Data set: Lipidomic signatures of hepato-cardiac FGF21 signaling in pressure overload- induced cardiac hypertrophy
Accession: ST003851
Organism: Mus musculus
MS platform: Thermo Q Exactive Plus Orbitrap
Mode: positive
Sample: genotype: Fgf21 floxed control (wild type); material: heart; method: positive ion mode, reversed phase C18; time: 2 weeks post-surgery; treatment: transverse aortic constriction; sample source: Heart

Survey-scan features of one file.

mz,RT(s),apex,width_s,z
784.6223,837,3.1e5,15,-
834.6366,837,2.6e5,6,-
676.6715,837,2.2e5,41,1
473.2646,837,2.0e5,66,-
540.5350,837,1.3e5,66,-
589.5668,837,1.2e5,45,-
690.6872,837,9.5e4,58,-
856.6786,838,1.6e6,7,1
656.5949,838,1.4e6,7,1
678.6511,838,1.0e6,7,-
693.6873,838,9.6e5,7,1
838.6319,838,8.7e5,5,1
638.6560,838,6.3e5,40,1
808.6223,838,4.9e5,6,-
778.5906,838,3.4e5,57,-
667.6907,838,2.9e5,54,-
864.6474,838,1.4e5,4,-
501.4084,838,1.4e5,12,-
878.7001,838,1.2e5,15,1
976.7540,838,1.2e5,4,-
515.4242,838,1.1e5,11,-
487.3926,838,9.6e4,11,-
625.6326,838,9.3e4,15,-
668.6189,838,9.3e4,33,-
582.5930,838,8.9e4,48,-
211.1327,838,8.8e4,175,-
162.1276,838,7.6e4,71,-
330.2636,838,7.1e4,13,-
918.6943,839,1.6e6,7,1
804.7043,839,1.0e6,7,1
778.5537,839,1.2e5,36,1
770.6517,839,8.5e4,10,-
432.2590,839,7.6e4,10,-
841.7145,840,1.5e6,6,1
596.6092,840,2.4e5,42,-
551.6318,840,1.8e5,64,-
707.4914,840,1.7e5,35,-
856.6606,840,1.1e5,6,-
651.5350,840,1.1e5,17,-
746.6422,841,2.0e5,11,1
